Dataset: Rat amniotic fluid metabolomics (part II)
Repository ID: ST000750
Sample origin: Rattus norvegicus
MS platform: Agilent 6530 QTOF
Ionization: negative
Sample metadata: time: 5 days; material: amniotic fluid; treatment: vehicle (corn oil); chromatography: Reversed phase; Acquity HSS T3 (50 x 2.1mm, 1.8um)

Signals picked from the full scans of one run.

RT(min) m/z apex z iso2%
20.10 219.847 1.8e3 - -
20.11 275.165 2.0e3 1 -
20.11 769.335 1.5e3 1 58
20.11 217.864 9.3e2 - -
20.12 779.368 2.4e3 1 17
20.12 178.959 1.1e3 - -
20.12 134.888 2.5e3 - -
20.17 192.929 1.0e3 - -
20.20 271.835 9.9e2 - -
20.21 440.888 1.3e3 - -
20.21 136.891 1.1e3 - -
20.22 508.874 1.1e3 - -
20.22 152.978 9.5e2 - -
20.23 238.079 1.1e3 2 -
20.24 294.884 1.1e3 - -
20.24 136.862 8.9e2 - -
20.25 238.931 9.6e2 - -
20.26 382.205 1.7e3 - -
20.26 154.986 1.3e3 - -
20.27 279.615 1.2e3 - -
20.27 215.869 1.5e3 - -
20.28 288.620 1.0e3 - -
20.28 316.949 9.0e2 - -
20.30 269.840 1.4e3 - -
20.30 135.900 9.2e2 - -
20.32 154.992 1.3e3 - -
20.32 238.076 1.3e3 - -
20.32 301.182 9.6e2 - -
20.33 301.178 1.1e3 - -
20.34 170.870 1.3e3 - -
20.34 192.928 1.1e3 - -
20.35 257.819 1.4e3 - -
20.35 281.862 1.3e3 - -
20.35 294.884 1.0e3 - -
20.35 281.126 9.4e2 - -
20.37 238.078 1.3e3 - -
20.37 446.904 9.2e2 - -
20.38 329.852 1.1e3 - -
20.41 102.955 3.8e3 - -
20.41 132.938 1.1e3 - -
20.42 198.931 1.3e3 - -
20.42 221.843 1.1e3 - -
20.43 279.867 1.6e3 - -
20.44 407.280 1.5e3 - -
20.46 257.823 1.1e3 - -
20.46 187.875 9.4e2 - -
20.47 134.887 3.0e3 - -
20.47 246.888 1.0e3 - -
20.50 136.893 1.6e3 - -
20.51 243.196 1.6e3 - -
20.51 207.932 1.1e3 - -
20.51 132.935 1.1e3 - -
20.52 238.932 1.1e3 - -
20.53 361.202 1.6e3 - -
20.53 165.895 1.1e3 - -
20.55 267.846 9.2e2 - -
20.55 331.848 8.9e2 - -
20.56 255.822 1.2e3 - -
20.56 203.886 1.1e3 - -
20.57 110.976 2.5e3 - -
20.61 431.243 1.1e3 - -
20.61 178.959 1.0e3 - -
20.61 207.929 8.9e2 - -
20.62 316.946 9.2e2 - -
20.64 134.889 3.3e3 - -
20.65 279.614 9.6e2 - -
20.66 184.912 9.0e2 - -
20.67 132.936 1.3e3 - -
20.67 136.892 1.7e3 - -
20.68 294.888 9.0e2 - -
20.69 217.865 1.1e3 - -
20.69 288.621 9.7e2 2 -
20.71 146.932 1.6e3 - -
20.71 238.080 1.2e3 - -
20.72 221.843 1.2e3 - -
20.72 135.900 1.1e3 - -
20.72 257.820 1.1e3 - -
20.73 265.856 1.2e3 - -
20.74 129.972 1.1e3 - -
20.75 372.901 1.8e3 - -
20.75 315.254 1.2e3 - -
20.76 187.874 9.9e2 - -
20.77 417.229 2.5e3 1 -
20.77 431.243 1.0e3 - -
20.77 198.932 1.0e3 - -
20.77 238.931 9.5e2 - -
20.78 134.893 3.0e3 - -
20.79 482.876 9.0e2 - -
20.82 154.989 9.7e2 - -
20.82 215.870 1.4e3 - -
20.83 217.864 9.8e2 - -
20.84 372.901 1.7e3 - -
20.84 170.943 9.1e2 - -
20.87 175.959 1.2e3 - -
20.88 399.254 3.6e3 1 -
20.88 217.867 9.7e2 - -
20.89 267.848 1.1e3 - -
20.91 255.822 1.3e3 - -
20.92 125.873 9.9e2 - -
20.92 246.886 9.6e2 - -
20.93 238.079 1.3e3 - -
20.94 705.328 1.8e3 1 -
20.94 695.300 1.2e3 1 53
20.94 288.620 1.0e3 - -
20.95 225.066 1.2e3 - -
20.95 271.834 9.7e2 - -
20.97 134.891 3.4e3 - -
20.98 417.225 1.4e3 - -
20.98 118.928 1.1e3 - -
20.99 134.864 1.9e3 - -
21.01 238.076 1.0e3 - -
21.02 376.226 1.6e3 - -
21.02 211.917 1.2e3 - -
21.02 244.970 8.8e2 - -
21.03 159.945 9.3e2 - -
21.05 172.869 9.4e2 - -
21.06 136.862 1.0e3 - -
21.08 104.954 1.3e3 - -
21.10 250.144 4.6e3 1 -
21.10 269.842 9.9e2 - -
21.11 329.850 9.2e2 - -
21.11 243.889 9.0e2 - -
21.12 269.212 2.4e3 1 -
21.12 281.863 1.0e3 - -
21.12 306.919 9.2e2 - -
21.12 154.992 1.2e3 - -
21.12 288.618 9.0e2 2 -
21.14 316.947 1.1e3 - -
21.14 178.957 9.9e2 - -
21.15 368.890 9.4e2 - -
21.16 224.062 1.8e3 - -
21.16 294.883 9.9e2 - -
21.17 265.850 9.4e2 - -
21.17 257.822 9.0e2 - -
21.18 285.209 1.2e3 - -
21.18 508.875 1.1e3 - -
21.19 315.254 3.3e3 - -
21.21 257.819 8.9e2 - -
21.22 146.930 1.6e3 - -
21.22 288.619 1.0e3 - -
21.22 255.819 1.0e3 - -
21.23 233.154 1.3e3 - -
21.23 246.888 9.4e2 - -
21.27 176.957 9.3e2 - -
21.28 154.999 1.2e3 - -
21.30 304.914 3.1e3 - -
21.32 512.299 3.8e3 1 -
21.32 378.918 2.0e3 - -
21.32 132.938 2.0e3 - -
21.32 398.259 1.0e3 - -
21.32 398.196 1.7e3 - -
21.33 238.933 1.0e3 - -
21.34 265.856 9.4e2 - -
21.35 166.924 2.4e3 - -
21.37 339.215 1.6e3 - -
21.37 269.839 1.1e3 - -
21.37 243.888 9.2e2 - -
21.37 217.950 8.8e2 - -
21.38 234.907 9.4e2 - -
21.39 217.865 9.2e2 - -
21.40 300.902 1.3e3 - -
21.40 219.849 9.9e2 - -
21.41 547.292 1.2e3 - -
21.43 266.153 1.3e3 - -
21.43 225.064 1.1e3 - -
21.45 184.913 1.1e3 - -
21.46 276.161 1.5e3 - -
21.46 266.150 1.2e3 - -
21.47 445.258 1.3e3 1 -
21.47 260.911 9.6e2 - -
21.47 219.851 9.0e2 - -
21.48 269.212 2.2e3 - -
21.50 983.988 1.3e3 - -
21.52 372.901 1.9e3 - -
21.52 284.875 9.8e2 - -
21.52 219.847 1.1e3 - -
21.52 414.888 1.1e3 - -
21.54 165.895 1.5e3 - -
21.55 446.904 1.1e3 - -
21.56 642.257 1.1e3 - -
21.56 482.881 9.0e2 - -
21.57 580.286 2.5e3 1 -
21.57 257.818 1.0e3 - -
21.57 648.274 9.8e2 - -
21.57 584.229 9.6e2 1 -
21.57 279.867 1.5e3 - -
21.57 215.869 1.1e3 - -
21.57 159.946 8.9e2 - -
21.58 224.061 1.9e3 - -
21.58 211.919 1.1e3 - -
21.58 424.247 9.2e2 - -
21.60 246.886 1.2e3 - -
21.61 438.269 1.3e3 - -
21.61 562.316 9.3e2 - -
21.62 215.870 1.2e3 - -
21.62 184.914 1.0e3 - -
21.62 437.290 1.0e3 - -
21.62 369.240 8.9e2 - -
21.62 257.212 1.4e3 - -
21.62 311.222 1.2e3 - -
